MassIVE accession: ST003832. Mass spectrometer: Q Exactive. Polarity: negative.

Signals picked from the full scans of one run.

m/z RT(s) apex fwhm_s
365.733 176 7.5e4 36
305.764 177 6.4e5 39
472.631 177 6.0e5 14
314.729 177 5.4e5 10
381.701 177 5.3e5 31
474.629 177 5.3e5 33
125.900 177 3.9e5 25
868.192 177 3.9e5 13
387.695 177 3.8e5 20
463.666 177 3.4e5 38
476.627 177 3.3e5 27
561.566 177 2.9e5 12
928.211 177 2.8e5 16
390.074 177 2.8e5 17
563.564 177 2.6e5 35
565.562 177 2.4e5 5
298.761 177 2.3e5 40
470.633 177 2.3e5 21
316.727 177 2.1e5 3
378.729 177 2.0e5 34
131.035 177 1.9e5 24
227.794 177 1.8e5 5
439.091 177 1.8e5 25
485.627 177 1.6e5 3
467.662 177 1.6e5 36
896.186 177 1.5e5 13
367.089 177 1.3e5 18
652.497 177 1.2e5 33
232.764 177 1.1e5 5
570.566 177 1.1e5 3
548.107 177 1.0e5 16
527.069 177 9.7e4 21
559.567 177 9.0e4 10
567.559 177 8.7e4 20
389.692 177 8.4e4 15
231.032 177 7.5e4 11
234.762 177 7.0e4 5
114.902 177 6.8e4 22
661.497 177 6.4e4 4
407.658 177 6.2e4 4
426.840 177 6.2e4 12
231.051 177 5.9e4 4
386.735 177 5.7e4 4
905.257 177 5.5e4 13
226.875 177 5.3e4 10
837.162 177 5.3e4 9
656.493 177 5.2e4 36
438.095 177 4.8e4 25
915.193 178 2.1e5 13
914.195 178 8.9e4 28
209.828 178 6.3e4 31
326.790 180 2.0e5 40
309.010 180 8.9e4 21
176.057 180 5.2e4 15
185.082 180 4.8e4 7
576.560 180 4.8e4 13
260.050 181 8.1e4 16
122.033 181 5.7e4 19
379.053 183 2.1e5 26
185.869 183 2.0e5 45
127.897 183 1.7e5 122
81.046 183 1.7e5 298
224.878 183 1.2e5 50
195.872 183 1.0e5 45
301.795 183 8.9e4 38
114.932 183 6.4e4 37
526.073 183 6.2e4 18
226.876 183 5.7e4 12
130.926 183 5.2e4 7
129.015 183 4.8e4 9
324.792 184 1.4e5 40
353.050 184 1.2e5 15
645.530 184 4.9e4 19
107.934 184 6.4e5 52
187.025 184 4.3e5 33
115.940 184 1.8e5 42
75.009 184 1.7e5 12
206.865 184 6.9e4 34
822.583 184 6.4e4 10
222.860 184 6.4e4 34
142.051 184 6.0e4 22
372.735 186 5.0e5 40
401.727 186 3.5e5 34
289.796 186 1.4e5 40
103.004 186 1.2e5 15
552.597 186 1.2e5 36
210.864 186 1.1e5 46
403.725 186 1.1e5 31
650.499 186 9.9e4 13
239.856 186 8.6e4 21
566.127 186 7.3e4 25
176.039 186 6.8e4 7
131.928 186 6.6e4 19
303.793 186 5.5e4 4
174.013 186 5.3e4 12
190.036 186 5.2e4 9
564.127 187 5.9e4 31
166.055 187 4.8e5 185
135.945 187 2.7e5 250
314.792 187 1.4e5 34
172.026 187 5.0e4 9
75.009 189 1.9e5 4
146.909 189 9.9e4 43
121.931 189 7.9e4 52
115.933 189 6.6e4 21
284.805 189 5.9e4 36
113.025 189 4.9e4 16
392.699 190 5.1e5 37
235.859 190 4.2e5 46
244.047 190 1.5e5 77
461.668 190 1.3e5 37
257.042 190 1.2e5 16
88.988 190 9.3e4 22
652.531 190 7.1e4 12
218.031 190 6.3e4 21
492.657 190 6.2e4 25
381.735 191 6.4e5 32
399.728 191 4.4e5 34
472.666 191 4.0e5 28
465.664 191 2.8e5 38
565.124 191 2.5e5 26
387.730 191 2.4e5 33
481.632 191 2.4e5 33
298.797 191 2.0e5 36
307.085 191 2.0e5 11
470.668 191 1.9e5 25
492.595 191 1.5e5 4
563.598 191 1.4e5 26
561.600 191 1.4e5 28
399.667 191 1.2e5 4
490.659 191 1.2e5 31
494.593 191 9.1e4 4
565.596 191 8.2e4 26
641.158 191 7.4e4 12
556.596 191 6.7e4 33
434.063 191 5.9e4 38
581.529 191 5.9e4 6
387.038 191 5.7e4 18
486.662 191 5.7e4 28
663.495 191 5.5e4 34
643.531 191 5.4e4 31
579.532 191 5.4e4 4
257.031 191 5.0e4 15
222.866 191 2.2e5 38
185.057 191 6.5e4 13
101.036 191 6.2e4 6
559.602 191 6.1e4 30
203.860 191 5.6e4 7
113.036 191 5.4e4 6
487.625 191 4.9e4 29
253.020 193 7.6e4 15
154.015 193 7.0e4 37
208.869 193 5.6e4 12
225.796 194 6.4e5 7
310.734 194 4.7e5 7
403.663 194 4.0e5 7
401.665 194 4.0e5 8
75.009 194 3.8e5 6
483.629 194 2.8e5 33
397.730 194 2.7e5 33
390.701 194 2.6e5 40
136.863 194 2.5e5 25
435.060 194 2.4e5 45
174.041 194 2.3e5 31
206.871 194 2.2e5 39
405.661 194 2.2e5 7
396.695 194 1.9e5 39
307.762 194 1.8e5 43
119.035 194 1.7e5 25
227.794 194 1.6e5 7
405.085 194 1.6e5 41
490.597 194 1.6e5 7
295.804 194 1.5e5 31
118.023 194 1.3e5 25
654.495 194 1.3e5 8
479.634 194 1.0e5 30
256.047 194 9.7e4 23
238.072 194 9.6e4 16
220.047 194 9.5e4 28
436.092 194 8.3e4 37
311.799 194 8.3e4 24
328.789 194 7.9e4 41
404.742 194 7.8e4 23
434.076 194 7.8e4 30
309.801 194 6.9e4 25
232.764 194 6.5e4 7
210.983 194 6.5e4 12
488.599 194 5.9e4 12
398.693 194 5.6e4 13
382.739 194 5.2e4 13
318.725 194 5.2e4 7
748.535 194 4.9e4 9
152.036 194 4.8e4 12
376.731 196 5.7e5 40
125.900 196 3.5e5 57
476.662 196 1.7e5 28
286.804 196 9.0e4 12
220.861 196 8.6e4 14
182.046 196 6.7e4 22
129.025 196 5.4e4 16
313.797 196 5.1e4 21
317.805 196 4.7e4 13
478.626 197 7.9e4 34
469.118 197 7.0e4 12
237.840 197 5.4e4 25
428.838 197 5.3e4 12
365.037 197 2.4e5 31
228.052 197 2.0e5 24
293.806 197 1.2e5 31
275.041 197 1.1e5 40
261.942 197 1.0e5 64
157.015 197 9.3e4 22
297.802 197 6.9e4 29
316.068 197 6.8e4 27
168.031 197 5.9e4 16
335.080 199 5.6e5 12
378.074 199 3.0e5 18
334.084 199 1.3e5 12
226.876 199 5.0e4 23
75.009 199 5.4e5 7
394.697 199 4.4e5 39
202.012 199 3.4e5 24
188.021 199 1.7e5 24
380.073 199 1.7e5 19
364.079 199 1.6e5 9
321.064 199 1.4e5 29
390.086 199 1.3e5 18
554.598 199 1.2e5 33
269.031 199 1.1e5 22
218.829 199 1.0e5 59
809.164 199 9.7e4 7
204.867 199 8.9e4 40
121.041 199 7.4e4 18
415.723 199 6.6e4 37
131.928 199 6.5e4 19
202.036 199 5.9e4 18
93.035 199 5.4e4 24
127.004 200 3.9e5 37
212.862 200 9.5e4 50
147.019 200 9.2e4 36
168.067 200 8.6e4 16
299.797 200 7.1e4 33
235.841 200 7.0e4 18
406.068 202 2.1e5 13
488.660 202 1.5e5 27
87.045 202 1.4e5 39
572.564 202 1.3e5 11
533.059 202 8.8e4 15
574.562 202 8.5e4 34
263.940 202 5.8e4 39
425.058 203 2.1e5 18
348.063 203 7.6e4 28
362.078 203 2.4e5 16
203.037 203 8.1e4 19
229.036 203 7.1e4 18
172.958 203 6.4e4 13
152.036 203 6.1e4 37
159.067 203 5.7e4 7
135.057 205 9.3e4 34
313.811 205 9.2e4 43
145.009 205 6.4e4 9
154.088 205 6.0e4 45
208.869 205 5.6e4 7
116.007 205 4.7e4 18
237.857 206 3.5e5 47
189.005 206 1.4e5 21
148.925 206 8.8e4 98
129.014 206 8.4e4 10
258.062 206 7.6e4 16
74.001 206 6.7e4 25
130.926 206 6.0e4 7
209.828 206 5.1e4 18
86.025 206 4.7e4 24
145.034 208 8.1e4 34
180.031 208 6.3e4 16
206.039 208 5.2e4 7
385.064 209 1.1e5 26
406.081 209 1.0e5 22
315.809 209 8.0e4 45
203.002 209 7.9e4 13
129.024 209 6.2e4 19
268.047 210 3.9e5 31
231.015 210 1.2e5 22
478.102 210 6.3e4 71
146.926 211 2.0e5 105
129.015 211 8.7e4 21
128.980 212 5.8e4 18
233.012 212 5.5e4 16
205.160 212 4.8e4 37
349.059 213 2.4e5 33
133.014 214 4.7e5 112
129.024 214 7.6e4 13
102.020 214 7.0e4 33
215.068 217 6.4e4 16
376.070 217 6.1e4 14
469.116 218 1.3e5 6
116.035 220 7.1e4 51
185.010 220 4.9e4 12
975.216 221 8.4e4 37
351.058 221 7.5e4 21
136.863 223 2.1e5 13
227.794 223 1.3e5 7
507.118 223 1.2e5 38
374.026 223 7.3e4 4
113.036 223 5.7e4 43
125.036 223 5.4e4 18
289.102 223 5.2e4 7
171.067 223 4.7e4 15
225.796 224 4.8e5 7
236.005 224 2.9e5 61
348.030 224 1.8e5 52
191.017 224 7.2e4 7
155.072 224 6.4e4 16
128.981 224 5.6e4 10
199.025 224 5.5e4 19
269.050 224 5.5e4 33
113.025 226 5.5e4 43
459.057 227 1.4e5 25
93.035 227 6.6e4 10
210.983 227 6.3e4 19
245.031 229 2.8e5 24
208.986 229 2.2e5 42
286.057 229 1.5e5 26
942.193 229 7.5e4 33
272.042 229 6.5e4 27
573.077 230 8.1e4 37
842.563 230 7.5e4 42
172.958 230 6.5e4 9
103.999 230 4.9e4 39
129.031 232 2.4e5 40
960.204 232 1.5e5 33
123.057 232 1.3e5 58
683.115 232 6.8e4 32
891.242 232 5.9e4 21
101.036 232 5.3e4 49
155.083 233 1.6e5 19
115.040 233 1.4e5 43
491.084 233 8.0e4 31
767.549 233 7.5e4 59
215.020 233 6.0e4 21
171.067 233 5.6e4 13
293.998 233 5.5e4 31
304.068 234 5.3e4 31
961.201 235 2.9e5 34
856.176 235 1.1e5 25
750.148 235 9.5e4 19
977.173 235 6.6e4 21
901.176 235 5.8e4 34
337.042 235 5.3e4 37
467.121 236 3.0e5 48
453.094 236 1.9e5 37
294.994 236 1.7e5 47
748.149 236 1.7e5 18
163.015 236 9.4e4 15
722.517 236 8.2e4 40
177.031 236 5.6e4 13
469.074 237 6.2e4 45
749.145 238 3.6e5 19
160.025 238 1.3e5 34
280.870 238 9.8e4 29
129.015 238 8.0e4 16
261.006 238 5.1e4 13
261.062 238 5.0e4 22
562.088 239 6.5e4 28
468.118 239 5.6e5 77
154.999 239 4.2e5 39
153.067 239 1.2e5 45
401.058 239 7.7e4 12
261.026 239 6.8e4 15
159.030 239 6.7e4 48
128.981 239 5.7e4 13
468.836 239 5.1e4 14
180.872 239 5.0e4 6
134.047 241 6.0e5 21
855.173 241 3.5e5 30
136.041 241 2.2e5 19
854.176 241 1.7e5 31
210.883 241 1.1e5 31
997.270 241 8.9e4 30
195.042 241 8.8e4 18
956.245 241 8.7e4 25
372.972 241 8.2e4 18
477.102 241 5.5e4 15
384.051 241 5.3e4 9
572.079 241 5.0e4 28
372.027 242 1.1e5 34
335.043 242 1.5e5 18
943.190 242 1.5e5 34
134.061 242 1.2e5 27
713.125 242 1.1e5 21
282.868 242 1.0e5 22
837.162 242 9.8e4 28
141.067 242 9.1e4 18
406.053 242 7.6e4 28
886.559 242 7.5e4 36
742.543 242 7.2e4 18
103.008 242 6.4e4 10
103.031 242 5.7e4 10
369.803 242 5.5e4 19
299.816 242 4.8e4 12
